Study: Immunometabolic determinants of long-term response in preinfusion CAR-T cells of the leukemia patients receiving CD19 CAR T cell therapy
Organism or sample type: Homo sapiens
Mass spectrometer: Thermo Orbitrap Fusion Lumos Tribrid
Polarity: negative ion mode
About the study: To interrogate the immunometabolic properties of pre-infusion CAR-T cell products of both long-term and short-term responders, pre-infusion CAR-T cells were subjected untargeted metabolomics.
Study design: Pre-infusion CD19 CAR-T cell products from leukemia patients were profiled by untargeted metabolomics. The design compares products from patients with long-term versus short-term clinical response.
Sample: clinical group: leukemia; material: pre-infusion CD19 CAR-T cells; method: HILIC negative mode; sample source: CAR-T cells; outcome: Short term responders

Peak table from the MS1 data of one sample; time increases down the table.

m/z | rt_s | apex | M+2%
249.9701 | 2 | 1.2e5 | -
346.8718 | 2 | 6.6e4 | -
201.9069 | 3 | 2.5e5 | -
285.8879 | 3 | 2.4e5 | -
101.0608 | 3 | 2.3e5 | -
139.9989 | 3 | 2.2e5 | -
115.9208 | 3 | 1.8e5 | -
125.9000 | 3 | 1.6e5 | -
147.9466 | 3 | 1.4e5 | -
195.9061 | 3 | 1.0e5 | -
139.0149 | 3 | 9.4e4 | -
256.2361 | 3 | 7.1e4 | -
127.0035 | 3 | 7.0e4 | -
291.9886 | 3 | 7.0e4 | -
146.0248 | 3 | 4.3e4 | -
115.9494 | 3 | 4.0e4 | -
281.2487 | 3 | 3.5e4 | -
153.0557 | 3 | 3.4e4 | -
136.9994 | 3 | 3.4e4 | -
96.0204 | 3 | 3.1e4 | -
185.0571 | 3 | 2.9e4 | -
163.0035 | 3 | 2.9e4 | -
238.9127 | 3 | 3.1e5 | -
289.0868 | 3 | 1.5e5 | -
316.8902 | 3 | 1.4e5 | -
235.8703 | 3 | 1.2e5 | -
135.8948 | 3 | 1.2e5 | -
257.9472 | 3 | 1.1e5 | -
221.0307 | 3 | 1.0e5 | -
132.8679 | 3 | 9.3e4 | -
96.9696 | 3 | 9.1e4 | -
202.0450 | 3 | 8.9e4 | -
202.1054 | 3 | 7.1e4 | -
290.0886 | 3 | 6.4e4 | -
89.8136 | 3 | 4.9e4 | -
125.0357 | 3 | 4.5e4 | -
299.9578 | 3 | 4.2e4 | -
196.8435 | 3 | 3.6e4 | -
144.0454 | 3 | 3.4e4 | -
264.9679 | 3 | 3.3e4 | -
162.9399 | 3 | 3.3e4 | -
136.0152 | 3 | 2.9e4 | -
206.1549 | 3 | 2.8e4 | -
116.9243 | 4 | 1.3e5 | -
124.0040 | 4 | 1.1e5 | -
129.0922 | 4 | 6.1e4 | -
109.0408 | 4 | 5.4e4 | -
334.9384 | 4 | 5.1e4 | -
139.0401 | 4 | 4.8e4 | -
120.0203 | 4 | 4.2e4 | -
315.8937 | 4 | 4.2e4 | -
284.8632 | 4 | 4.1e4 | -
127.9990 | 4 | 3.9e4 | -
156.0052 | 4 | 3.7e4 | -
136.8917 | 4 | 3.1e5 | -
111.0088 | 4 | 1.4e5 | -
220.8870 | 4 | 9.4e4 | -
123.0200 | 4 | 6.3e4 | -
243.9167 | 4 | 5.4e4 | -
97.9313 | 4 | 4.8e4 | -
140.9861 | 4 | 3.8e4 | -
185.1547 | 4 | 3.4e4 | -
183.0413 | 4 | 3.0e4 | -
100.0405 | 4 | 2.9e4 | -
171.0414 | 4 | 2.8e4 | -
127.0150 | 5 | 2.0e5 | -
292.8913 | 5 | 1.8e5 | -
160.9115 | 5 | 1.3e5 | -
311.9747 | 5 | 8.5e4 | -
197.0610 | 5 | 8.0e4 | -
125.9289 | 5 | 7.5e4 | -
202.8094 | 5 | 7.1e4 | -
316.9820 | 5 | 7.0e4 | -
280.9973 | 5 | 6.6e4 | -
143.0462 | 5 | 4.9e4 | -
196.9034 | 5 | 4.3e4 | -
199.0362 | 5 | 4.1e4 | -
276.9313 | 5 | 3.8e4 | -
169.0255 | 5 | 3.2e4 | -
278.9873 | 5 | 3.0e4 | -
120.0383 | 5 | 2.9e4 | -
236.9182 | 5 | 2.9e4 | -
113.9943 | 6 | 1.2e5 | -
85.0295 | 6 | 1.2e5 | -
118.0298 | 6 | 8.3e4 | -
120.0166 | 6 | 4.5e4 | -
178.9838 | 6 | 4.4e4 | -
112.9826 | 6 | 4.3e4 | -
150.1012 | 6 | 4.0e4 | -
142.0145 | 6 | 4.0e4 | -
201.9865 | 6 | 3.6e4 | -
88.0040 | 6 | 3.1e5 | -
109.9997 | 6 | 1.2e5 | -
292.9457 | 6 | 1.2e5 | -
87.0200 | 6 | 9.8e4 | -
76.9700 | 6 | 9.1e4 | -
287.9754 | 6 | 7.6e4 | -
314.9279 | 6 | 4.9e4 | -
432.9536 | 6 | 4.8e4 | -
149.0609 | 6 | 4.4e4 | -
138.9875 | 6 | 4.3e4 | -
139.0036 | 6 | 3.8e4 | -
109.0296 | 6 | 2.9e4 | -
95.0251 | 7 | 3.2e5 | -
179.0381 | 7 | 2.9e5 | -
112.9882 | 7 | 1.7e5 | -
124.0040 | 7 | 1.4e5 | -
233.9242 | 7 | 1.3e5 | -
127.0401 | 7 | 1.2e5 | -
103.0401 | 7 | 1.2e5 | -
310.9020 | 7 | 1.1e5 | -
201.6826 | 7 | 1.1e5 | -
122.0248 | 7 | 1.0e5 | -
115.0149 | 7 | 9.5e4 | -
120.0568 | 7 | 9.5e4 | -
202.0450 | 7 | 8.6e4 | -
202.1055 | 7 | 8.1e4 | -
126.9050 | 7 | 7.7e4 | -
166.0509 | 7 | 6.5e4 | -
110.0248 | 7 | 4.7e4 | -
156.9986 | 7 | 4.7e4 | -
140.0353 | 7 | 4.6e4 | -
168.0302 | 7 | 4.4e4 | -
125.0608 | 7 | 3.5e4 | -
199.0202 | 7 | 3.4e4 | -
163.0401 | 7 | 3.2e4 | -
294.8880 | 7 | 2.9e4 | -
241.1443 | 7 | 2.8e4 | -
99.0088 | 7 | 2.5e5 | -
135.0451 | 7 | 1.8e5 | -
156.0302 | 7 | 5.4e4 | -
173.0041 | 7 | 5.0e4 | -
202.1207 | 7 | 4.5e4 | -
158.8711 | 7 | 4.4e4 | -
145.0870 | 7 | 3.9e4 | -
127.0512 | 7 | 3.4e4 | -
137.0274 | 7 | 2.9e4 | -
111.0201 | 8 | 2.9e5 | -
129.0306 | 8 | 1.4e5 | -
174.9340 | 8 | 1.3e5 | -
113.0357 | 8 | 7.2e4 | -
474.9642 | 8 | 5.7e4 | -
112.9814 | 8 | 5.4e4 | -
130.9574 | 8 | 4.7e4 | -
232.9791 | 8 | 4.4e4 | -
297.9589 | 8 | 4.2e4 | -
275.0358 | 8 | 3.9e4 | -
140.9943 | 8 | 3.6e4 | -
236.9710 | 8 | 3.5e4 | -
300.9680 | 8 | 3.0e4 | -
223.0277 | 8 | 2.9e4 | -
113.0244 | 8 | 1.7e5 | -
122.0329 | 8 | 1.4e5 | -
287.9789 | 8 | 1.1e5 | -
149.0244 | 8 | 9.8e4 | -
131.0350 | 8 | 9.0e4 | -
272.8833 | 8 | 6.2e4 | -
142.9441 | 8 | 5.1e4 | -
94.9950 | 8 | 5.0e4 | -
141.0557 | 8 | 5.0e4 | -
127.0765 | 8 | 3.8e4 | -
170.0458 | 8 | 3.4e4 | -
155.0350 | 8 | 3.2e4 | -
86.0013 | 8 | 3.2e4 | -
309.1707 | 8 | 3.0e4 | -
103.0150 | 9 | 2.6e5 | -
123.0088 | 9 | 6.7e4 | -
105.0379 | 9 | 5.4e4 | -
116.0434 | 9 | 4.9e4 | -
112.0405 | 9 | 4.9e4 | -
126.0310 | 9 | 3.8e4 | -
74.0247 | 9 | 3.8e4 | -
116.9336 | 9 | 2.7e5 | -
234.9215 | 9 | 9.7e4 | -
85.0064 | 9 | 7.3e4 | -
135.9509 | 9 | 5.6e4 | -
115.0513 | 9 | 4.5e4 | -
117.0557 | 10 | 1.2e5 | -
141.0306 | 10 | 1.1e5 | -
202.4735 | 10 | 9.4e4 | -
138.9410 | 10 | 8.1e4 | -
312.8228 | 10 | 7.7e4 | -
257.9605 | 10 | 7.3e4 | -
409.1079 | 10 | 4.6e4 | -
208.9346 | 10 | 4.2e4 | -
202.1152 | 10 | 3.5e4 | -
319.0160 | 10 | 2.8e4 | -
113.9943 | 11 | 1.2e5 | -
139.0641 | 11 | 3.3e4 | -
86.0077 | 11 | 7.7e4 | -
162.0421 | 11 | 4.6e4 | -
200.9121 | 11 | 2.9e4 | -
234.9758 | 12 | 9.4e4 | -
111.0452 | 12 | 4.8e4 | -
203.9728 | 12 | 3.9e4 | -
130.0510 | 12 | 3.1e4 | -
293.0028 | 12 | 3.5e4 | -
197.9939 | 12 | 3.4e4 | -
258.9207 | 12 | 3.2e4 | -
153.8686 | 13 | 7.6e4 | -
243.8994 | 13 | 4.3e4 | -
263.9496 | 14 | 2.6e5 | 34
158.9462 | 14 | 1.2e5 | -
135.9501 | 14 | 7.0e4 | -
258.9577 | 14 | 6.2e4 | -
264.9400 | 14 | 5.4e4 | -
127.0035 | 14 | 5.2e4 | -
187.0610 | 14 | 3.7e4 | -
180.0419 | 14 | 2.8e4 | -
293.8909 | 14 | 3.8e4 | -
94.0298 | 14 | 3.1e4 | -
118.9653 | 15 | 2.9e4 | -
92.9749 | 15 | 3.2e5 | -
102.0098 | 15 | 1.3e5 | -
187.8612 | 15 | 5.4e4 | -
259.8161 | 15 | 4.7e4 | -
98.9756 | 15 | 4.6e4 | -
116.9724 | 15 | 4.1e4 | -
142.0509 | 15 | 4.1e4 | -
124.1220 | 15 | 3.7e4 | -
189.8579 | 15 | 3.5e4 | -
130.0591 | 15 | 3.1e4 | -
202.0612 | 16 | 2.5e5 | -
97.0295 | 16 | 5.0e4 | -
103.0149 | 16 | 1.7e5 | -
255.8220 | 16 | 1.4e5 | -
257.8190 | 16 | 1.1e5 | -
92.0254 | 16 | 6.7e4 | -
215.8767 | 16 | 6.3e4 | -
116.0099 | 16 | 5.3e4 | -
127.0035 | 16 | 4.1e4 | -
315.8333 | 16 | 4.0e4 | -
160.8683 | 16 | 2.9e4 | -
197.0430 | 16 | 2.8e4 | -
214.8796 | 17 | 6.2e4 | -
155.0350 | 17 | 3.1e4 | -
202.1126 | 18 | 3.9e4 | -
243.0065 | 18 | 3.7e4 | -
112.9897 | 19 | 1.3e5 | -
202.0208 | 19 | 4.7e4 | -
144.0303 | 19 | 3.9e4 | -
160.8420 | 19 | 2.9e4 | -
177.9032 | 19 | 7.7e4 | -
215.9597 | 19 | 5.3e4 | -
127.0036 | 19 | 4.2e4 | -
113.9942 | 20 | 1.2e5 | -
202.4734 | 20 | 9.1e4 | -
135.9500 | 20 | 6.8e4 | -
155.0714 | 20 | 6.4e4 | -
317.8303 | 20 | 3.1e4 | -
116.9339 | 20 | 2.7e5 | -
213.8796 | 20 | 1.2e5 | -
198.9546 | 20 | 5.3e4 | -
232.9753 | 21 | 1.7e5 | -
85.0059 | 21 | 6.4e4 | -
201.0772 | 21 | 3.6e4 | -
219.8457 | 21 | 2.9e4 | -
202.0568 | 21 | 1.0e5 | -
248.9791 | 21 | 4.3e4 | -
287.9791 | 23 | 8.6e4 | -
309.1711 | 23 | 3.4e4 | -
198.9908 | 23 | 3.0e4 | -
268.9421 | 23 | 8.2e4 | -
127.0035 | 23 | 4.4e4 | -
156.0014 | 24 | 6.0e4 | -
116.0099 | 24 | 4.8e4 | -
177.9133 | 24 | 3.0e4 | -
116.9248 | 25 | 5.5e4 | -
112.9809 | 25 | 5.0e4 | -
158.9314 | 25 | 4.2e4 | -
288.0183 | 25 | 4.1e4 | -
123.9021 | 25 | 2.8e5 | -
109.9421 | 25 | 2.6e5 | -
158.9119 | 25 | 1.4e5 | -
125.0244 | 25 | 5.2e4 | -
202.1088 | 25 | 4.4e4 | -
269.9155 | 25 | 4.1e4 | -
127.0036 | 25 | 3.8e4 | -
336.8986 | 25 | 3.6e4 | -
139.9381 | 26 | 2.6e5 | -
155.8658 | 26 | 6.3e4 | -
116.0097 | 26 | 4.8e4 | -
196.9033 | 26 | 3.2e4 | -
129.9895 | 26 | 2.9e4 | -
263.9397 | 27 | 3.0e5 | -
118.9269 | 27 | 2.3e5 | -
111.9375 | 27 | 1.0e5 | -
133.0506 | 28 | 3.8e4 | -
202.0993 | 28 | 1.9e5 | -
202.4759 | 28 | 9.3e4 | -
202.1058 | 28 | 8.1e4 | -
202.0389 | 28 | 6.4e4 | -
217.0117 | 28 | 5.0e4 | -
121.9441 | 28 | 4.8e4 | -
89.8136 | 28 | 4.5e4 | -
168.9995 | 28 | 3.7e4 | -
257.1394 | 28 | 3.2e4 | -
312.1720 | 28 | 3.1e4 | -
158.9451 | 29 | 7.9e4 | -
135.9479 | 29 | 4.7e4 | -
135.9504 | 29 | 6.1e4 | -
135.9503 | 29 | 4.6e4 | -
116.0097 | 29 | 4.1e4 | -
127.0037 | 29 | 3.5e4 | -
112.9893 | 30 | 1.1e5 | -
116.9252 | 30 | 4.9e4 | -
227.0921 | 30 | 2.8e4 | -
213.1132 | 30 | 2.8e4 | -
118.9269 | 30 | 2.2e5 | -
143.9914 | 30 | 9.6e4 | -
112.9824 | 30 | 5.2e4 | -
208.9838 | 30 | 3.8e4 | -
184.9380 | 31 | 2.2e5 | -
372.9717 | 31 | 5.4e4 | -
111.0201 | 31 | 2.4e5 | -
186.9335 | 31 | 9.6e4 | -
202.0164 | 32 | 5.0e4 | -
202.1089 | 32 | 3.3e4 | -
255.1968 | 32 | 3.2e4 | -
116.9339 | 33 | 2.4e5 | -
119.9470 | 33 | 1.2e5 | -
141.9376 | 33 | 8.1e4 | -
112.9811 | 33 | 5.1e4 | -
80.9743 | 33 | 4.0e4 | -
305.9867 | 33 | 3.3e4 | -
202.4727 | 33 | 7.3e4 | -
170.0458 | 33 | 3.2e4 | -
116.0099 | 36 | 4.9e4 | -
129.0194 | 36 | 2.6e5 | -
94.9807 | 37 | 2.8e5 | -
116.9340 | 37 | 2.6e5 | -
135.9508 | 37 | 6.2e4 | -
98.9491 | 37 | 7.3e4 | -
136.9421 | 37 | 5.8e4 | -
202.1121 | 37 | 5.0e4 | -
124.9840 | 37 | 3.1e4 | -
264.9501 | 37 | 3.1e4 | -
117.9325 | 37 | 2.8e4 | -
74.7357 | 38 | 6.5e4 | -
74.7370 | 38 | 5.1e4 | -
112.9819 | 38 | 5.0e4 | -
105.9605 | 38 | 2.3e5 | -
187.0979 | 38 | 4.5e4 | -
268.9631 | 38 | 3.9e4 | -
90.0098 | 38 | 3.1e4 | -
253.0829 | 39 | 1.1e5 | -
288.0089 | 39 | 1.1e5 | -
185.1184 | 39 | 7.1e4 | -
85.9996 | 39 | 6.0e4 | -
116.9238 | 39 | 4.5e4 | -
94.9807 | 39 | 3.1e5 | -
116.9338 | 40 | 2.3e5 | -
112.9896 | 40 | 1.2e5 | -
158.9464 | 40 | 8.0e4 | -
135.9501 | 40 | 6.9e4 | -
202.0452 | 40 | 9.8e4 | -
210.9995 | 40 | 6.1e4 | -
280.9523 | 41 | 2.8e5 | -
202.0573 | 41 | 2.4e5 | -
118.9269 | 41 | 2.0e5 | -
288.0129 | 41 | 1.0e5 | -
158.9445 | 41 | 8.0e4 | -
89.8135 | 41 | 4.7e4 | -
124.0405 | 41 | 4.5e4 | -
193.8804 | 41 | 4.2e4 | -
288.0183 | 41 | 3.9e4 | -
136.0405 | 41 | 3.8e4 | -
159.1026 | 41 | 3.4e4 | -
241.1442 | 41 | 3.2e4 | -
271.2275 | 41 | 3.2e4 | -
260.9971 | 41 | 3.0e4 | -
137.0275 | 41 | 2.9e4 | -
129.0194 | 41 | 3.1e5 | -
323.9609 | 41 | 5.1e4 | -
94.0047 | 41 | 4.5e4 | -
164.9512 | 41 | 3.2e4 | -
201.6850 | 42 | 1.2e5 | -
441.2027 | 42 | 6.7e4 | -
162.9560 | 42 | 6.5e4 | -
202.4717 | 43 | 7.6e4 | -
301.1113 | 43 | 6.0e4 | -
203.9727 | 43 | 4.2e4 | -
169.0658 | 43 | 4.1e4 | -
356.1715 | 43 | 3.2e4 | -
142.0202 | 44 | 3.2e4 | -
72.9931 | 44 | 3.1e5 | -
158.9469 | 44 | 4.7e4 | -
114.9899 | 44 | 4.5e4 | -
138.9408 | 45 | 8.3e4 | -
136.9912 | 45 | 7.1e4 | -
272.8832 | 45 | 3.1e4 | -
139.9381 | 45 | 2.6e5 | -
224.0566 | 45 | 5.1e4 | -
113.9943 | 46 | 1.2e5 | -
129.0194 | 46 | 3.0e5 | -
111.0201 | 46 | 2.4e5 | -
136.9484 | 46 | 1.6e5 | -
116.0099 | 46 | 5.4e4 | -
160.8683 | 46 | 3.2e4 | -
202.1275 | 46 | 3.1e4 | -
